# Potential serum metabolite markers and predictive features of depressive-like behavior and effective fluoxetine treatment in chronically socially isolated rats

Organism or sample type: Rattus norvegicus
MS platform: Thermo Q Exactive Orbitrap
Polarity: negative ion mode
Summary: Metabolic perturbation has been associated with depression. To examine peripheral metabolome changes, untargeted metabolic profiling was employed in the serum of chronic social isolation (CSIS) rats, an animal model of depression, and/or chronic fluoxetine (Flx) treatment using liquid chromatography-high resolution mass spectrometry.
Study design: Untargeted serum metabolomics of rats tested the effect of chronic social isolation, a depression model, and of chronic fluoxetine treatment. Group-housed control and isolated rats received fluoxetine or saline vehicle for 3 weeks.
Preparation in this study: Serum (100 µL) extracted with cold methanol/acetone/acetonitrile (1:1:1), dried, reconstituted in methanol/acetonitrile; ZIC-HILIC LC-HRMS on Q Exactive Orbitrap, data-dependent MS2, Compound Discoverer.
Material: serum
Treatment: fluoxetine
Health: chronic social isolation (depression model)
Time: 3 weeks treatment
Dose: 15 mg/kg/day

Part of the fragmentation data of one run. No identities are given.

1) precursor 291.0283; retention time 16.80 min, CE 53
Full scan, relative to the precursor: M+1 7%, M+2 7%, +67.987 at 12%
abundant (over 25%):
176.200 / 119.213 / 122.650 / 121.634 / 100.382 / 63.922

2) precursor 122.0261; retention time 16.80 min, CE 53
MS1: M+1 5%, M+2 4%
abundant (over 25%):
122.026 / 94.031 / 61.988 / 66.034 / 82.056

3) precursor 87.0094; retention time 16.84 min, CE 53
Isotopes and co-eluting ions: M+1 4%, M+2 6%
abundant (over 25%):
87.009
less abundant (5 to 25%):
66.851 / 77.541 / 79.376

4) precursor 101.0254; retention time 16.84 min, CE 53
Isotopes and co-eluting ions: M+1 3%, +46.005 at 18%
abundant (over 25%):
59.014 / 73.030 / 86.947 / 80.004 / 53.007

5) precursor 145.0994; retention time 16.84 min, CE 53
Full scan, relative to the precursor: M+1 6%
abundant (over 25%):
130.039 / 62.592 / 79.334 / 96.780 / 62.742

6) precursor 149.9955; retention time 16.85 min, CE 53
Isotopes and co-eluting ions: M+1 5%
abundant (over 25%):
149.996 / 62.001 / 134.913 / 74.012

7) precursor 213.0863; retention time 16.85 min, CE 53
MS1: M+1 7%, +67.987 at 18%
abundant (over 25%):
145.100
less abundant (5 to 25%):
211.568 / 54.116 / 163.382 / 67.032 / 52.592 / 52.874
low abundance (up to 5%):
53.724

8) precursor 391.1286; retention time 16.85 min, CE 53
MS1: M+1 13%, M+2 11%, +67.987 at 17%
abundant (over 25%):
160.461 / 217.029 / 74.520 / 101.413 / 78.426 / 56.114 / 52.323 / 50.677 / 65.232 / 55.707

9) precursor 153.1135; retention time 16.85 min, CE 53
abundant (over 25%):
153.114
less abundant (5 to 25%):
84.279 / 143.447 / 88.366 / 71.379

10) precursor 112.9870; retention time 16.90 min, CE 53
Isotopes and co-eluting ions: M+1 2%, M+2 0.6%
abundant (over 25%):
68.996
less abundant (5 to 25%):
71.870 / 109.328 / 71.181 / 57.207 / 77.940 / 68.748 / 55.505 / 84.384

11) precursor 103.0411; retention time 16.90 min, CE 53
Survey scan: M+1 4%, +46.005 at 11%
abundant (over 25%):
103.041 / 59.014 / 73.030 / 57.034
less abundant (5 to 25%):
53.024

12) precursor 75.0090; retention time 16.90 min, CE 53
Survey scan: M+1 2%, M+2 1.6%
abundant (over 25%):
75.009
less abundant (5 to 25%):
72.993

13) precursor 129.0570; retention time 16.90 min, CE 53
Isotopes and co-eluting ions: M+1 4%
abundant (over 25%):
84.944 / 129.057 / 90.091
less abundant (5 to 25%):
94.013

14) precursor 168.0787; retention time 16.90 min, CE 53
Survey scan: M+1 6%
abundant (over 25%):
168.079 / 151.052 / 91.975
less abundant (5 to 25%):
139.718 / 82.572 / 74.347 / 134.397 / 112.491 / 125.583 / 91.326 / 61.717 / 73.442 / 71.568 / 106.726

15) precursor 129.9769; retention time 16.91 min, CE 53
abundant (over 25%):
61.988 / 97.118 / 83.983 / 93.098 / 119.082 / 88.098 / 62.976 / 62.914 / 124.085
less abundant (5 to 25%):
56.924 / 63.001 / 61.937 / 69.990 / 71.098 / 93.896 / 64.900 / 81.912 / 74.063 / 52.004 / 53.084

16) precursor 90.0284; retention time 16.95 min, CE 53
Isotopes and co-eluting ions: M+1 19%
abundant (over 25%):
90.028
less abundant (5 to 25%):
83.536
low abundance (up to 5%):
59.013 / 63.902 / 50.119

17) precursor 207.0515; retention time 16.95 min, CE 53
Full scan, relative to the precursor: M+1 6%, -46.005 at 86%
abundant (over 25%):
75.699 / 101.703 / 102.421 / 95.017 / 112.137 / 83.250

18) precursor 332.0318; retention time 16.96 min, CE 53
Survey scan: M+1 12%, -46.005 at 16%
abundant (over 25%):
91.974 / 58.590

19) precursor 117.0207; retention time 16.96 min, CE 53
abundant (over 25%):
99.927 / 73.030
less abundant (5 to 25%):
101.069

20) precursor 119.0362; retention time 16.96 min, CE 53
abundant (over 25%):
59.343 / 54.423

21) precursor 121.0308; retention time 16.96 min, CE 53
abundant (over 25%):
121.031
less abundant (5 to 25%):
115.779 / 98.612 / 86.581 / 50.832

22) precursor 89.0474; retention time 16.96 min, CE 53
abundant (over 25%):
71.014 / 87.009

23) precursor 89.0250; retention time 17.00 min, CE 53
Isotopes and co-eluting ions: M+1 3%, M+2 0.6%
abundant (over 25%):
89.025
low abundance (up to 5%):
71.014 / 87.009

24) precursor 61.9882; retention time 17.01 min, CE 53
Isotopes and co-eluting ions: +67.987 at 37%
abundant (over 25%):
61.988

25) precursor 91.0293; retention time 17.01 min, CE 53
abundant (over 25%):
91.030
less abundant (5 to 25%):
56.141

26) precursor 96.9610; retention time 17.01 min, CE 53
abundant (over 25%):
96.961
less abundant (5 to 25%):
79.958 / 78.959
low abundance (up to 5%):
52.079

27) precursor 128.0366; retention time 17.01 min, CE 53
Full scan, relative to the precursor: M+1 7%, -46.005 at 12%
abundant (over 25%):
128.037 / 99.048 / 98.131 / 59.006

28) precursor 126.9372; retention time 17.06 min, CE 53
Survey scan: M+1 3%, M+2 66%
abundant (over 25%):
82.947 / 71.575 / 73.662 / 57.182 / 52.243 / 54.318

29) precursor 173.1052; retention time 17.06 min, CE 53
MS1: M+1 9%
abundant (over 25%):
131.084 / 154.949
less abundant (5 to 25%):
76.971 / 138.395 / 65.480 / 130.632 / 70.697

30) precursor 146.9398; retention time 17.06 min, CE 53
abundant (over 25%):
61.988
less abundant (5 to 25%):
87.926 / 89.025 / 93.961
low abundance (up to 5%):
91.973 / 88.030

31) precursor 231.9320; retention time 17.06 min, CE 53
abundant (over 25%):
99.927 / 95.367 / 164.187 / 74.507

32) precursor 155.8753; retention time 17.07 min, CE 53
abundant (over 25%):
57.976 / 155.876
less abundant (5 to 25%):
78.810 / 75.289 / 87.432 / 76.157 / 88.126

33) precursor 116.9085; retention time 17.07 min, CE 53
abundant (over 25%):
99.927 / 108.960 / 62.036 / 73.030

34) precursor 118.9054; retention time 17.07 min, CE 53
abundant (over 25%):
96.313 / 112.066 / 88.023 / 91.682 / 92.101 / 56.828

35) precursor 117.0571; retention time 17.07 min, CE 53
abundant (over 25%):
99.927 / 117.057 / 73.030 / 72.100 / 89.937

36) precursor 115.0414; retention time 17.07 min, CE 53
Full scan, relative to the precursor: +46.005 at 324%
abundant (over 25%):
59.228 / 74.836

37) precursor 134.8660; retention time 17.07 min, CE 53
abundant (over 25%):
134.867 / 75.009 / 89.025
less abundant (5 to 25%):
91.974 / 86.908

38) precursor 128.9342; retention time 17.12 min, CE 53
abundant (over 25%):
84.944 / 91.976 / 65.086 / 57.003

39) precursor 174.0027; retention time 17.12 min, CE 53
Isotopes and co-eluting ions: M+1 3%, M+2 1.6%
abundant (over 25%):
61.988
less abundant (5 to 25%):
135.891 / 138.864 / 87.097

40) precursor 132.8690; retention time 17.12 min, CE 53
abundant (over 25%):
132.869
less abundant (5 to 25%):
91.975 / 125.999

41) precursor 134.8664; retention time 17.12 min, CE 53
abundant (over 25%):
134.867 / 75.009
less abundant (5 to 25%):
119.898 / 128.928

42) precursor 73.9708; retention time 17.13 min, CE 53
abundant (over 25%):
60.514 / 56.759

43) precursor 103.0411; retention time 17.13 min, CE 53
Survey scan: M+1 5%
abundant (over 25%):
59.014 / 85.528 / 61.560

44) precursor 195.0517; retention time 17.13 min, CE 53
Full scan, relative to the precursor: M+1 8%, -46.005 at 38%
abundant (over 25%):
195.052 / 145.859 / 91.976 / 69.908 / 58.943 / 59.014

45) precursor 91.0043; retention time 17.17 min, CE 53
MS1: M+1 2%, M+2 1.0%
abundant (over 25%):
63.864 / 71.498 / 72.290 / 71.920

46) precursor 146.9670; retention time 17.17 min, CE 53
abundant (over 25%):
61.988
less abundant (5 to 25%):
89.025 / 79.276
low abundance (up to 5%):
91.975 / 142.192 / 55.782 / 56.808 / 62.696 / 96.750

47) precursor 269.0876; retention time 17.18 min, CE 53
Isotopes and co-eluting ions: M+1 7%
abundant (over 25%):
89.025 / 93.868 / 91.877 / 77.980

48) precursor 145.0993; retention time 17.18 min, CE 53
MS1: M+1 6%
abundant (over 25%):
145.099 / 57.266 / 89.133
less abundant (5 to 25%):
75.186 / 53.598 / 72.965 / 83.797 / 66.328

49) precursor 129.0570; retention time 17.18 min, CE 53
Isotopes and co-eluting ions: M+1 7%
abundant (over 25%):
85.066 / 51.446

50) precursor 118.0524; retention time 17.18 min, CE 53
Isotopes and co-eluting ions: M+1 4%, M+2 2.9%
abundant (over 25%):
74.025 / 72.009 / 91.975 / 69.086 / 92.092 / 71.968

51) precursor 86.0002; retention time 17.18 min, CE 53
abundant (over 25%):
86.000 / 76.535 / 55.010 / 63.649 / 69.567 / 53.597

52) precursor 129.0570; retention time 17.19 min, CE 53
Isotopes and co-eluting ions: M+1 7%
abundant (over 25%):
85.067 / 64.985 / 99.030 / 83.062

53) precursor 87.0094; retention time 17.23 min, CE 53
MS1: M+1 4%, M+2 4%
abundant (over 25%):
87.009
less abundant (5 to 25%):
63.249

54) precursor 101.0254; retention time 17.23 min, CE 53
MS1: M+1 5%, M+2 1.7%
abundant (over 25%):
73.030 / 101.025 / 59.014 / 83.431 / 56.829 / 71.210 / 63.277 / 55.388

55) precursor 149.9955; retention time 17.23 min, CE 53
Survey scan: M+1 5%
abundant (over 25%):
131.129 / 127.476 / 146.017 / 60.688 / 80.165 / 57.189 / 53.056

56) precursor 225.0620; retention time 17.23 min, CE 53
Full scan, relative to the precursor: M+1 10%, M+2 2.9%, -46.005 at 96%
abundant (over 25%):
91.974 / 120.971 / 131.968 / 157.905

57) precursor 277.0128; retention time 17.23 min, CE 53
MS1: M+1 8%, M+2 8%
abundant (over 25%):
187.020 / 91.974 / 172.258 / 100.437 / 56.800 / 62.956 / 50.691

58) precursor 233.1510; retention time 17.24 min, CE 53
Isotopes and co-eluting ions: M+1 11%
abundant (over 25%):
118.457 / 123.226 / 192.287 / 133.323 / 88.630 / 53.724 / 50.926 / 58.249

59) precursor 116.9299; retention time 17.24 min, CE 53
abundant (over 25%):
99.927 / 116.930 / 73.030 / 72.878 / 56.026

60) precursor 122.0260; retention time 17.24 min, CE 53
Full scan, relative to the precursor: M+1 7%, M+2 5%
abundant (over 25%):
94.031 / 122.026 / 91.975 / 58.484
